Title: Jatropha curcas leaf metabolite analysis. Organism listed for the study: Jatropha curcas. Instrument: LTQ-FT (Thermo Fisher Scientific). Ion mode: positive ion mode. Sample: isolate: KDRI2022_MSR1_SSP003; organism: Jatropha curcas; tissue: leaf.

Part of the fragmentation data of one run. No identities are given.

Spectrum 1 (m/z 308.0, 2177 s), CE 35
175.0;8
180.1;3
202.0;28
208.1;7
209.1;9
244.0;86
245.1;12
266.0;52
280.0;100

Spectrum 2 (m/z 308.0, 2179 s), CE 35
175.0;8
180.1;4
202.1;28
208.1;8
209.1;9
244.0;87
245.1;11
266.0;52
280.0;100

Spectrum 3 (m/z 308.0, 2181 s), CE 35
175.0;9
180.2;3
202.0;28
208.1;7
209.1;9
238.0;3
244.1;87
245.1;12
265.9;50
280.0;100

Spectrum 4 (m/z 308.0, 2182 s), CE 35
175.1;9
180.2;3
202.0;29
208.1;7
209.1;8
238.0;3
244.1;88
245.1;11
266.0;48
280.0;100

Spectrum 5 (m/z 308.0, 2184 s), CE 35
175.0;9
180.1;3
202.1;29
208.1;7
209.2;8
238.0;3
244.1;84
245.1;13
265.9;52
280.0;100

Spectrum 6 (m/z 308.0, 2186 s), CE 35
175.0;8
180.2;3
202.1;28
208.1;9
209.1;10
237.9;3
244.1;87
245.1;13
265.9;51
280.0;100

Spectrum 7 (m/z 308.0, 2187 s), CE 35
175.0;9
180.1;3
202.0;29
208.1;7
209.2;8
238.1;3
244.0;87
245.1;12
266.0;54
280.0;100

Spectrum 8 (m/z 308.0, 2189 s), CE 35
175.1;9
180.1;3
202.0;29
208.1;7
209.1;9
244.1;90
245.1;13
265.9;52
280.0;100

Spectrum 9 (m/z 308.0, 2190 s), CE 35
175.1;9
180.1;3
202.0;30
208.1;8
209.1;10
238.0;3
244.0;92
245.1;13
265.9;56
280.0;100

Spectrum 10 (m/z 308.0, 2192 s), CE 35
175.1;9
202.0;31
208.1;8
209.1;10
238.0;4
244.1;95
245.1;13
266.0;53
280.0;100

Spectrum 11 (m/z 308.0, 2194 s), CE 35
175.1;9
180.1;4
202.0;30
208.1;8
209.1;9
244.0;87
245.1;13
266.0;54
280.0;100

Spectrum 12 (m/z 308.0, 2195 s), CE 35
175.1;9
180.2;3
202.0;29
208.1;8
209.1;9
244.1;89
245.1;12
265.9;54
280.0;100

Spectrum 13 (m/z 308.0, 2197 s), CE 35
175.0;9
180.1;3
202.0;30
208.1;8
209.1;9
238.0;3
244.1;91
245.1;12
266.0;53
280.0;100

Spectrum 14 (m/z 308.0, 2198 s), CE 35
175.0;8
180.1;4
202.0;27
208.1;7
209.2;10
244.0;87
245.1;11
266.0;52
280.0;100

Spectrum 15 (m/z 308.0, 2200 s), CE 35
175.1;9
180.1;3
202.0;28
208.1;8
209.2;8
238.0;3
244.1;85
245.1;12
265.9;52
280.0;100

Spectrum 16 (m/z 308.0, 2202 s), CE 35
175.1;9
180.2;4
202.1;29
208.1;8
209.1;9
244.0;89
245.0;13
266.0;52
280.1;100

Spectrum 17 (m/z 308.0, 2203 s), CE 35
175.0;8
180.1;3
202.0;29
208.1;8
209.1;8
238.0;3
244.0;85
245.1;13
265.9;52
280.0;100

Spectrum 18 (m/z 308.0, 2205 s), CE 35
175.1;8
180.0;3
202.0;28
208.1;8
209.1;9
238.0;4
244.0;88
245.1;13
266.0;54
280.0;100

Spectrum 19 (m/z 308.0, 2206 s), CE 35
175.0;9
180.1;4
202.1;29
208.1;7
209.2;9
238.0;3
244.0;92
245.0;12
266.0;54
280.0;100

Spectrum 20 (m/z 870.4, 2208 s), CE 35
285.3;21
421.3;22
439.4;100
457.3;31
475.3;60
477.3;22
493.3;94
511.0;22
582.7;28
605.3;38
637.4;65
644.3;29
655.4;88
694.1;18
723.2;24
789.4;25
795.4;34
797.0;30
799.3;19
809.4;20
811.4;21
817.0;61
821.5;41
834.5;19
838.2;38
843.2;25
847.6;27
851.9;92

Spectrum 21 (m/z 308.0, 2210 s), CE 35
175.1;9
180.1;3
202.1;31
208.1;7
209.1;9
244.1;90
245.1;12
265.9;51
280.0;100

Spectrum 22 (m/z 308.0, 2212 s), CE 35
175.0;9
180.1;3
202.1;29
208.0;8
209.1;9
223.0;3
244.1;85
245.1;14
266.0;51
280.0;100

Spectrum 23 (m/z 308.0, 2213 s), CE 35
175.1;8
180.1;3
202.0;26
208.1;6
209.2;9
244.0;80
245.1;11
265.9;50
280.0;100

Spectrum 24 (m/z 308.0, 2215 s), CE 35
175.1;9
202.0;27
208.1;8
209.1;9
244.1;89
245.0;13
266.0;53
280.0;100

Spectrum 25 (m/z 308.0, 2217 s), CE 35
175.1;8
180.1;4
202.0;29
208.1;7
209.2;9
244.0;90
245.1;13
266.0;52
280.0;100

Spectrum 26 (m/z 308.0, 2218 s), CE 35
175.1;9
202.1;29
208.1;8
209.1;10
244.1;90
245.0;12
266.0;54
280.0;100

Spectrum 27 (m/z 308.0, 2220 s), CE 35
175.1;9
180.1;3
202.0;29
208.1;8
209.2;9
244.1;89
245.1;13
265.9;56
280.0;100

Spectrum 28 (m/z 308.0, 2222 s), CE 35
175.0;8
202.0;32
208.1;8
209.1;9
238.0;3
244.1;89
245.0;12
266.0;55
280.0;100

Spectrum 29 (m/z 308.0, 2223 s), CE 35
175.0;8
180.0;3
202.1;26
208.1;7
209.2;8
238.1;3
244.0;84
245.1;12
266.0;52
280.0;100

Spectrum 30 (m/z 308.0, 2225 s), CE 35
175.1;9
180.0;5
202.0;29
208.1;8
209.1;8
244.1;88
245.1;14
265.9;56
280.0;100

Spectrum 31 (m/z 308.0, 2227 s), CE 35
175.0;8
180.2;3
202.0;28
208.1;7
209.2;9
244.1;86
245.1;13
265.9;52
280.1;100

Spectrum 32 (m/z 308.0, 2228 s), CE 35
175.0;10
180.1;4
202.1;28
208.1;8
209.1;10
238.1;3
244.1;90
245.0;14
266.0;56
280.0;100

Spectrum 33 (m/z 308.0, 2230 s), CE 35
175.1;9
180.1;3
202.0;30
208.1;7
209.2;10
244.0;91
245.1;12
265.9;55
280.0;100

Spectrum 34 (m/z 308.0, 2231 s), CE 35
175.1;10
180.1;4
202.1;28
208.1;9
209.1;8
238.1;4
244.0;87
245.0;10
266.0;52
280.1;100

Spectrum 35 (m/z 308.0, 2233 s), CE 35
175.0;8
180.1;3
202.1;29
208.1;7
209.1;9
244.1;88
245.0;14
266.0;52
280.0;100

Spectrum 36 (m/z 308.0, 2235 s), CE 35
175.0;8
180.2;4
202.0;29
208.1;8
209.2;9
244.1;91
245.1;12
266.0;51
280.0;100

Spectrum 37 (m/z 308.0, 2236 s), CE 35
175.0;9
180.0;4
202.0;30
208.1;8
209.2;9
244.0;88
245.0;12
266.0;52
280.0;100

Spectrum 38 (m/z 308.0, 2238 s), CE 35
175.0;9
180.1;4
202.0;30
208.1;9
209.1;9
244.1;98
245.1;13
266.0;52
280.0;100

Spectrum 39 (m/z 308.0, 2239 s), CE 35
175.0;10
180.1;3
202.0;30
208.1;8
209.2;10
244.1;89
245.1;13
266.0;53
280.0;100

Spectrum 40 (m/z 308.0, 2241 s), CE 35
175.1;9
180.1;3
202.0;28
208.1;7
209.1;9
244.0;92
245.1;12
265.9;54
280.0;100

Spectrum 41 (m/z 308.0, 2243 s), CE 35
175.0;8
180.0;4
202.0;28
208.1;8
209.1;9
244.0;89
245.1;13
265.9;51
280.0;100

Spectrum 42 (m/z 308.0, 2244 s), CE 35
175.0;9
180.2;3
202.0;27
208.1;8
209.1;8
238.0;3
244.1;88
245.1;13
266.0;51
280.0;100

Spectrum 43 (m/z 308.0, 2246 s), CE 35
175.0;9
202.0;30
208.1;8
209.1;9
244.0;86
245.1;12
266.0;52
280.0;100

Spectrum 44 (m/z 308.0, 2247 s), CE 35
175.0;7
180.1;3
202.0;30
208.2;8
209.1;9
238.0;3
244.1;89
245.1;13
266.0;54
280.0;100

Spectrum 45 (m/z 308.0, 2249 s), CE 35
175.1;9
202.0;28
208.1;7
209.1;9
238.1;3
244.1;90
245.1;12
266.0;51
280.0;100

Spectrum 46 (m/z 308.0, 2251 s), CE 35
175.1;9
202.1;31
208.1;9
209.2;10
238.0;3
244.0;94
245.0;13
266.0;52
280.0;100

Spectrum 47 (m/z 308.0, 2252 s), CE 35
175.1;9
180.0;4
202.0;30
208.1;8
209.1;9
238.0;3
244.1;90
245.1;14
266.0;51
280.0;100

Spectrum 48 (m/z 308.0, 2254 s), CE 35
175.0;9
202.0;29
208.1;9
209.1;10
244.0;90
245.1;12
265.9;56
280.0;100

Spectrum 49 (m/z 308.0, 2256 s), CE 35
175.0;8
202.0;30
208.1;8
209.1;10
244.1;90
245.1;13
266.0;56
280.1;100

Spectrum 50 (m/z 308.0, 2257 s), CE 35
175.0;9
180.1;3
202.0;28
208.1;8
209.2;10
244.1;85
245.1;12
265.9;52
280.0;100

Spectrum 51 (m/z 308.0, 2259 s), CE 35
175.0;9
180.1;4
202.1;27
208.1;8
209.1;10
238.0;3
244.0;89
245.0;12
266.0;57
280.0;100
